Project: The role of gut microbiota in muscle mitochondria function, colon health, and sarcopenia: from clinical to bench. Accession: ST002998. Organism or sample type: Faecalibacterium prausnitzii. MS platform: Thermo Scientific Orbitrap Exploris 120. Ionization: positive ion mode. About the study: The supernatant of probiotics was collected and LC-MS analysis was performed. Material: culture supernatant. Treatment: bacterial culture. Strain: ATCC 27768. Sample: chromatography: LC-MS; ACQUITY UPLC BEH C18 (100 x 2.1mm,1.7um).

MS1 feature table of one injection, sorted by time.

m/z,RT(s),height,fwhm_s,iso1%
731.4,151,9.4e5,3,-
864.6,151,8.5e5,3,52
333.2,151,7.3e5,4,-
454.3,151,5.8e5,5,-
867.5,151,5.3e5,3,-
671.4,151,4.8e5,5,-
739.4,151,4.7e5,4,-
453.2,151,4.5e5,7,-
210.1,151,3.6e5,3,-
700.5,151,3.4e5,4,-
722.4,151,3.4e5,5,-
1131.6,151,3.1e5,3,-
699.4,151,3.0e5,5,-
901.6,151,2.8e5,5,-
215.1,151,3.5e6,4,-
802.5,151,3.3e6,3,53
609.3,151,2.4e6,3,37
734.4,151,1.9e6,3,39
596.3,151,1.8e6,4,38
401.8,151,1.4e6,4,-
483.3,151,9.7e5,3,-
757.5,151,7.6e5,4,50
815.5,151,6.2e5,3,-
79.2,151,5.8e5,3,-
708.4,151,5.3e5,3,-
651.3,151,4.8e5,5,-
744.4,151,4.3e5,5,-
660.4,151,3.9e5,5,-
725.4,151,2.8e5,5,-
571.7,151,2.6e5,9,-
109.1,151,2.5e5,9,-
572.3,151,2.5e5,4,-
344.2,152,2.7e6,4,17
246.2,152,2.6e6,3,-
85.5,152,1.6e6,3,-
262.1,152,1.5e6,3,-
1011.6,152,1.4e6,4,-
823.5,152,1.3e6,5,37
728.4,152,1.2e6,3,36
677.4,152,1.1e6,5,-
686.4,152,9.5e5,5,-
807.4,152,8.2e5,3,60
946.5,152,7.1e5,5,55
85.6,152,6.1e5,3,-
1033.6,152,4.4e5,4,95
813.4,152,4.4e5,9,-
730.4,152,4.2e5,5,-
139.1,152,3.9e5,4,-
762.4,152,3.7e5,6,-
779.5,152,3.0e5,3,-
87.9,152,2.3e5,5,-
827.5,153,6.9e5,4,-
820.5,153,5.8e5,3,-
153.1,153,4.2e5,8,-
392.2,153,1.2e6,7,-
193.1,153,8.3e5,4,-
449.2,153,8.3e5,12,-
783.5,153,7.8e5,5,-
753.4,153,2.8e5,4,-
308.2,153,2.7e5,3,-
675.4,153,2.5e5,4,-
849.5,153,2.4e5,3,-
182.1,154,2.6e6,4,-
799.5,154,2.5e6,6,42
227.1,154,1.8e6,3,-
94.1,154,8.7e5,3,-
672.4,154,7.8e5,3,-
197.1,154,7.6e5,6,-
532.3,154,7.2e5,5,-
236.1,154,6.9e5,3,-
155.1,154,4.1e5,5,-
746.4,154,3.4e5,3,-
668.4,154,3.3e5,5,-
248.1,154,2.8e5,3,-
194.2,155,3.2e6,3,-
300.2,155,3.0e6,3,-
217.1,155,2.9e6,3,14
581.4,155,1.7e6,3,35
222.2,155,1.5e6,3,-
982.5,155,6.6e5,3,-
855.5,155,3.2e5,3,-
670.4,155,2.6e5,5,-
249.2,155,2.2e5,3,-
573.3,155,1.8e6,4,35
524.3,155,1.8e6,4,38
726.4,155,1.4e6,4,43
821.4,155,8.4e5,4,37
221.1,155,8.0e5,3,-
358.1,155,6.1e5,11,-
165.1,155,4.0e5,11,-
871.5,155,2.4e5,7,-
301.2,156,2.6e6,3,-
320.2,156,2.1e6,3,-
990.5,156,1.9e6,3,45
465.2,156,1.4e6,3,-
187.1,156,1.4e6,3,-
310.2,156,9.5e5,3,-
403.2,156,8.7e5,5,-
631.3,156,6.1e5,4,-
774.5,156,5.0e5,5,-
555.3,156,4.0e5,11,-
389.2,157,3.3e6,5,-
379.2,157,2.0e6,5,-
247.1,157,1.9e6,6,-
417.2,157,1.8e6,3,-
523.2,157,1.4e6,3,-
333.2,157,1.2e6,4,-
838.5,157,1.1e6,4,69
451.2,157,1.1e6,3,-
560.3,157,1.1e6,3,-
425.2,157,1.1e6,7,-
514.3,157,1.1e6,16,-
312.1,157,1.1e6,3,-
484.3,157,1.0e6,3,40
588.3,157,1.0e6,3,-
764.4,157,1.0e6,2,-
665.3,157,9.6e5,10,-
421.2,157,9.4e5,5,-
540.3,157,9.3e5,11,-
547.3,157,9.2e5,5,-
720.4,157,8.1e5,3,-
589.3,157,7.8e5,5,-
678.4,157,7.4e5,2,-
673.3,157,7.2e5,3,-
695.3,157,7.1e5,2,-
275.1,157,7.0e5,7,-
324.2,157,6.1e5,4,-
505.3,157,5.9e5,7,-
529.3,157,5.5e5,3,-
364.2,157,5.2e5,7,-
810.5,157,4.9e5,5,-
550.3,157,3.5e5,3,-
304.2,157,3.1e6,3,18
259.2,157,2.7e6,3,-
513.3,157,1.8e6,6,-
766.5,157,1.6e6,5,45
411.3,157,1.5e6,4,-
306.1,157,1.4e6,3,-
366.2,157,1.3e6,3,-
107.0,157,1.2e6,3,-
624.2,157,1.1e6,3,-
377.2,157,1.1e6,3,-
326.2,157,8.7e5,4,-
666.4,157,8.0e5,6,-
723.4,157,7.2e5,9,-
731.4,157,7.2e5,4,-
458.3,157,7.0e5,3,-
332.1,157,6.4e5,5,-
472.3,157,6.1e5,3,-
552.2,157,4.7e5,3,-
296.2,157,4.4e5,6,-
873.5,157,3.8e5,5,-
661.4,158,3.2e6,4,39
264.1,158,1.4e6,3,-
313.1,158,1.4e6,3,-
279.1,158,1.2e6,4,-
185.1,158,1.2e6,6,-
262.1,158,1.2e6,5,-
277.1,158,8.6e5,6,-
85.1,158,6.2e5,7,-
354.1,158,5.7e5,5,-
77.1,158,4.7e5,4,-
471.2,158,2.6e5,5,-
242.1,159,3.1e6,5,-
456.3,159,2.8e6,7,-
237.1,159,2.6e6,3,-
548.3,159,2.5e6,3,-
157.1,159,1.7e6,3,-
433.3,159,1.7e6,4,-
536.2,159,1.6e6,4,20
466.2,159,1.1e6,7,-
806.4,159,1.0e6,5,-
546.3,159,5.4e5,9,-
308.1,159,4.7e5,3,-
170.1,159,3.0e6,2,-
698.4,159,2.7e6,5,-
490.3,159,1.7e6,9,-
976.5,159,1.7e6,4,49
1013.5,159,1.2e6,5,-
281.1,159,1.2e6,4,-
864.6,159,9.3e5,4,-
622.4,159,7.5e5,5,-
880.5,159,6.3e5,4,-
732.4,159,4.1e5,7,-
409.2,160,3.1e6,4,-
175.1,160,3.1e6,7,-
360.2,160,2.9e6,3,-
297.2,160,2.9e6,4,-
201.1,160,2.3e6,5,-
378.2,160,2.1e6,7,-
316.2,160,1.6e6,5,-
428.2,160,1.6e6,3,-
322.1,160,1.1e6,4,-
77.8,160,1.0e6,3,-
286.2,160,1.0e6,9,-
778.4,160,9.3e5,3,-
367.2,160,8.8e5,6,-
478.3,160,8.1e5,5,-
376.1,160,7.8e5,3,-
351.2,160,7.2e5,6,-
241.1,160,6.6e5,7,-
447.2,161,2.9e6,3,-
533.3,161,2.5e6,3,-
504.2,161,2.4e6,3,-
135.1,161,2.1e6,3,-
274.2,161,2.1e6,9,-
479.3,161,2.0e6,5,30
415.3,161,1.9e6,8,-
311.2,161,1.5e6,3,-
430.3,161,9.6e5,9,-
457.3,161,7.2e5,8,-
89.1,161,6.9e5,9,-
896.5,161,5.9e5,3,-
541.3,161,5.8e5,7,-
441.3,161,4.4e5,4,-
711.4,161,3.1e6,3,-
787.5,161,2.6e6,3,-
600.2,161,2.4e6,4,-
314.2,161,2.4e6,4,-
488.3,161,1.3e6,3,-
350.2,161,1.3e6,3,-
265.1,161,1.3e6,3,-
724.4,161,1.2e6,6,42
599.4,161,9.1e5,7,-
965.6,161,7.2e5,7,-
855.5,161,6.8e5,4,-
522.2,161,6.5e5,3,-
500.3,161,5.4e5,13,-
403.3,162,3.1e6,3,-
260.2,162,3.1e6,5,-
431.2,162,2.8e6,3,-
76.6,162,1.6e6,5,-
578.4,162,1.5e6,4,-
780.4,162,8.2e5,5,-
76.7,162,4.6e5,4,-
207.1,163,2.0e6,3,-
389.2,163,4.1e5,3,-
371.2,163,4.0e5,3,-
629.4,163,2.4e6,5,34
300.2,163,2.2e6,10,-
461.3,163,2.0e6,5,-
227.1,163,1.5e6,3,-
150.1,163,1.0e6,3,-
783.4,163,1.0e6,5,57
272.2,163,3.7e5,3,-
807.5,164,1.0e6,2,-
280.1,164,2.5e6,4,-
140.1,164,2.4e6,3,-
375.2,164,1.1e6,6,-
156.0,164,8.1e5,3,-
348.2,164,4.3e5,5,-
273.1,165,9.5e5,3,-
504.3,166,2.8e6,3,-
262.1,166,1.9e6,3,-
698.4,166,3.7e5,3,-
378.2,167,2.4e6,3,-
482.3,167,2.1e6,5,27
556.4,167,1.2e6,3,-
502.3,167,1.1e6,5,-
514.3,167,9.2e5,5,-
346.2,167,8.5e5,10,-
292.2,167,6.8e5,3,-
494.3,167,6.2e5,4,-
560.3,167,3.4e5,3,-
419.2,167,2.3e6,3,18
176.1,167,1.9e6,3,-
615.3,167,1.8e6,2,-
134.1,167,1.5e6,3,-
669.4,167,1.5e6,3,32
333.2,167,1.4e6,3,-
394.2,167,1.2e6,3,-
173.1,167,1.2e6,4,-
148.1,167,1.1e6,2,-
499.3,167,7.7e5,5,-
815.4,167,7.3e5,3,-
744.4,167,5.3e5,5,-
606.3,167,5.1e5,5,-
80.0,167,2.4e5,3,-
303.1,168,3.0e6,4,-
926.5,168,2.8e6,3,54
751.5,168,1.9e6,3,33
619.3,168,1.9e6,5,24
808.4,168,1.3e6,6,-
790.5,168,8.4e5,5,-
360.2,168,7.9e5,5,-
758.4,168,4.9e5,3,-
226.1,168,2.7e6,3,-
568.3,168,2.3e6,4,-
489.3,168,1.9e6,9,-
633.4,168,1.4e6,3,-
164.1,168,1.3e6,3,-
575.3,168,9.3e5,3,-
316.2,168,8.6e5,3,-
450.2,168,6.1e5,7,-
600.9,168,4.4e5,3,-
547.3,169,3.2e6,4,-
588.4,169,2.9e6,4,-
1059.6,169,2.8e6,3,57
326.2,169,2.4e6,6,29
461.3,169,2.2e6,5,-
746.5,169,2.1e6,4,60
177.1,169,1.6e6,3,-
641.4,169,7.0e5,3,-
351.2,169,5.1e5,3,-
90.1,169,4.8e5,11,-
212.1,170,2.4e6,3,-
1181.7,170,2.3e6,3,59
70.1,170,1.9e6,11,-
112.1,170,1.7e6,13,-
930.5,170,1.2e6,4,50
728.4,170,1.0e6,4,46
859.5,170,8.2e5,3,-
389.2,170,7.6e5,4,-
755.5,170,6.4e5,4,-
273.2,170,1.9e6,3,-
326.7,170,1.6e6,3,-
312.2,170,1.2e6,4,-
200.2,170,1.2e6,25,-
760.5,170,1.0e6,5,-
444.2,170,8.2e5,6,-
225.1,170,7.6e5,6,-
185.1,170,6.9e5,7,-
893.6,171,3.4e6,3,51
74.9,171,2.0e6,5,-
710.5,171,2.0e6,5,-
472.3,171,1.8e6,3,-
324.1,171,8.6e5,7,-
414.2,171,8.5e5,3,-
75.0,171,6.9e5,4,-
136.1,171,6.0e5,4,-
961.6,171,4.2e5,3,-
178.1,171,2.7e5,4,-
456.3,172,3.1e6,7,-
208.2,172,2.6e6,5,14
102.1,172,1.6e6,4,-
435.2,172,1.6e6,3,-
365.2,172,1.4e6,7,-
682.3,172,1.2e6,4,-
302.2,172,8.1e5,5,-
880.5,172,4.8e5,4,88
478.3,172,4.6e5,5,-
198.2,172,3.9e5,3,-
76.7,172,3.4e5,4,-
465.3,172,3.5e6,3,26
827.4,172,3.2e6,3,44
345.2,172,1.6e6,3,-
776.5,172,1.3e6,3,-
89.5,172,1.1e6,3,-
546.3,172,1.1e6,3,-
540.2,172,8.8e5,3,-
425.2,172,4.5e5,5,-
377.2,172,4.1e5,5,-
405.2,172,3.5e5,5,-
615.3,172,2.5e5,6,-
371.2,173,3.3e6,3,21
267.1,173,3.3e6,3,-
427.2,173,2.0e6,3,23
464.2,173,1.9e6,5,-
417.2,173,1.6e6,3,-
441.2,173,1.6e6,3,-
618.4,173,1.3e6,3,-
520.3,173,1.2e6,2,-
789.4,173,1.1e6,3,-
272.2,173,1.1e6,3,-
289.1,173,8.2e5,2,-
623.3,173,7.5e5,2,-
693.4,173,6.5e5,3,36
852.5,173,5.9e5,7,-
350.1,173,5.7e5,2,-
375.2,173,4.0e5,3,-
499.2,173,4.0e5,3,-
593.3,173,3.8e5,5,-
559.3,173,3.7e5,5,-
171.1,174,1.1e6,7,-
446.3,174,5.1e5,9,-
129.1,174,4.6e5,7,-
141.1,174,3.9e5,6,-
142.0,174,2.5e5,6,-
143.1,174,1.8e6,7,-
714.4,174,1.7e6,3,37
122.3,174,1.1e6,4,-
122.4,174,6.9e5,3,-
550.8,174,6.5e5,3,-
501.3,174,4.4e5,3,-
211.1,174,3.4e5,6,-
590.4,174,2.8e5,4,-
269.1,175,2.4e6,3,-
276.2,175,1.9e6,3,-
116.1,175,1.5e6,4,-
331.2,175,1.3e6,3,-
468.3,175,1.0e6,3,-
1138.5,175,1.0e6,3,82
561.8,175,1.0e6,3,29
315.2,175,9.7e5,4,-
433.2,175,7.8e5,3,-
732.4,175,6.6e5,3,38
562.3,175,5.9e5,3,-
625.4,175,5.7e5,2,61
233.2,175,5.2e5,3,-
862.5,175,4.9e5,3,55
